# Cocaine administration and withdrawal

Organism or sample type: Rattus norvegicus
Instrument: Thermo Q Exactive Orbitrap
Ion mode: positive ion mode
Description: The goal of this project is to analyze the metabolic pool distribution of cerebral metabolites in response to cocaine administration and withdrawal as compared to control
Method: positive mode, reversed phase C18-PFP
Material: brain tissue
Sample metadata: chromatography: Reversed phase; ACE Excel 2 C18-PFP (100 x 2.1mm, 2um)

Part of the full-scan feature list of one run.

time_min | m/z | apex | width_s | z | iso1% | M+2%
2.77 | 632.8 | 2.9e4 | 7 | - | - | -
2.77 | 602.1 | 2.8e4 | 3 | - | - | -
2.78 | 493.6 | 1.1e5 | 2 | - | - | -
2.78 | 986.0 | 9.7e4 | 3 | 1 | 40 | -
2.78 | 591.4 | 4.0e4 | 3 | - | - | -
2.78 | 510.5 | 3.6e4 | 3 | - | - | -
2.78 | 248.1 | 3.5e4 | 2 | - | - | -
2.78 | 473.1 | 3.1e4 | 3 | - | - | -
2.78 | 522.0 | 7.9e4 | 3 | - | - | -
2.78 | 803.4 | 5.5e4 | 2 | 1 | 32 | -
2.78 | 531.4 | 4.6e4 | 3 | - | - | -
2.78 | 393.9 | 4.1e4 | 2 | - | - | -
2.78 | 612.6 | 3.9e4 | 2 | 1 | 63 | -
2.78 | 600.7 | 3.7e4 | 2 | - | - | -
2.78 | 604.7 | 3.3e4 | 3 | - | - | -
2.79 | 809.3 | 9.3e4 | 5 | - | - | -
2.79 | 371.2 | 5.5e4 | 2 | - | - | -
2.79 | 803.6 | 5.1e4 | 3 | - | - | -
2.79 | 982.7 | 3.9e4 | 6 | - | - | -
2.79 | 697.5 | 3.7e4 | 4 | - | - | -
2.79 | 741.7 | 3.3e4 | 5 | - | - | -
2.80 | 727.4 | 1.2e5 | 2 | 1 | 29 | -
2.80 | 665.1 | 8.1e4 | 3 | - | - | -
2.80 | 647.8 | 6.4e4 | 3 | - | - | -
2.80 | 882.1 | 5.6e4 | 3 | 1 | 28 | -
2.80 | 768.2 | 5.4e4 | 4 | - | - | -
2.80 | 817.3 | 5.4e4 | 3 | - | - | -
2.80 | 340.3 | 5.1e4 | 2 | - | - | -
2.80 | 693.5 | 4.4e4 | 3 | - | - | -
2.80 | 393.4 | 3.9e4 | 2 | - | - | -
2.80 | 430.3 | 3.8e4 | 3 | - | - | -
2.80 | 872.7 | 3.7e4 | 2 | - | - | -
2.80 | 301.1 | 3.3e4 | 2 | - | - | -
2.80 | 229.1 | 3.1e4 | 2 | - | - | -
2.80 | 652.6 | 9.1e4 | 3 | - | - | -
2.80 | 648.1 | 8.7e4 | 4 | - | - | -
2.80 | 524.1 | 6.0e4 | 3 | 1 | 41 | -
2.80 | 545.9 | 5.6e4 | 3 | - | - | -
2.80 | 869.2 | 5.6e4 | 5 | - | - | -
2.80 | 980.7 | 4.9e4 | 2 | 1 | 45 | -
2.80 | 454.3 | 4.6e4 | 4 | - | - | -
2.80 | 762.0 | 4.6e4 | 2 | - | - | -
2.80 | 873.6 | 4.3e4 | 5 | - | - | -
2.80 | 563.4 | 3.4e4 | 4 | - | - | -
2.80 | 830.8 | 3.2e4 | 4 | - | - | -
2.80 | 315.3 | 3.1e4 | 2 | - | - | -
2.80 | 561.4 | 3.0e4 | 4 | - | - | -
2.80 | 835.5 | 2.7e4 | 4 | - | - | -
2.81 | 550.3 | 1.0e5 | 2 | - | - | -
2.81 | 574.5 | 8.9e4 | 4 | - | - | -
2.81 | 896.9 | 5.8e4 | 2 | 1 | 82 | -
2.81 | 700.3 | 5.4e4 | 2 | - | - | -
2.81 | 538.4 | 4.9e4 | 5 | - | - | -
2.81 | 694.6 | 4.1e4 | 2 | - | - | -
2.81 | 741.4 | 3.8e4 | 6 | - | - | -
2.81 | 709.7 | 3.4e4 | 4 | - | - | -
2.81 | 696.9 | 3.3e4 | 2 | - | - | -
2.81 | 486.7 | 3.0e4 | 5 | - | - | -
2.81 | 561.1 | 2.9e4 | 6 | - | - | -
2.81 | 606.7 | 2.8e4 | 5 | - | - | -
2.81 | 686.6 | 2.8e4 | 2 | - | - | -
2.82 | 339.3 | 7.2e4 | 2 | - | - | -
2.82 | 532.6 | 6.1e4 | 5 | 1 | 32 | -
2.82 | 194.1 | 5.8e4 | 3 | - | - | -
2.82 | 207.0 | 5.4e4 | 2 | - | - | -
2.82 | 556.5 | 5.3e4 | 1 | - | - | -
2.82 | 606.2 | 4.3e4 | 7 | - | - | -
2.82 | 827.6 | 4.2e4 | 2 | - | - | -
2.82 | 486.0 | 3.6e4 | 4 | - | - | -
2.82 | 237.2 | 3.5e4 | 3 | - | - | -
2.82 | 276.2 | 3.0e4 | 3 | - | - | -
2.82 | 736.5 | 3.0e4 | 2 | - | - | -
2.82 | 332.1 | 2.8e4 | 4 | - | - | -
2.82 | 558.5 | 2.8e4 | 6 | - | - | -
2.82 | 574.0 | 6.8e4 | 3 | - | - | -
2.82 | 568.8 | 5.9e4 | 2 | - | - | -
2.82 | 605.7 | 4.2e4 | 7 | - | - | -
2.82 | 521.5 | 3.5e4 | 4 | - | - | -
2.82 | 333.2 | 3.3e4 | 2 | - | - | -
2.82 | 334.2 | 2.9e4 | 3 | - | - | -
2.82 | 983.5 | 2.8e4 | 3 | - | - | -
2.83 | 861.0 | 9.9e4 | 4 | - | - | -
2.83 | 853.1 | 9.6e4 | 3 | - | - | -
2.83 | 852.1 | 6.4e4 | 4 | - | - | -
2.83 | 399.3 | 6.1e4 | 2 | - | - | -
2.83 | 476.0 | 5.8e4 | 2 | - | - | -
2.83 | 271.2 | 4.0e4 | 2 | - | - | -
2.83 | 484.8 | 3.2e4 | 4 | - | - | -
2.83 | 648.4 | 2.9e4 | 5 | - | - | -
2.83 | 566.5 | 2.9e4 | 4 | - | - | -
2.83 | 796.7 | 2.8e4 | 4 | - | - | -
2.84 | 717.4 | 1.0e5 | 3 | 1 | 26 | -
2.84 | 860.1 | 7.5e4 | 2 | - | - | -
2.84 | 868.1 | 6.8e4 | 4 | - | - | -
2.84 | 595.0 | 6.6e4 | 4 | 1 | 50 | -
2.84 | 846.3 | 3.7e4 | 6 | 1 | 50 | -
2.84 | 396.5 | 3.3e4 | 2 | - | - | -
2.85 | 728.7 | 7.4e4 | 3 | - | - | -
2.85 | 753.0 | 6.5e4 | 2 | - | - | -
2.85 | 622.2 | 4.0e4 | 4 | 1 | 59 | -
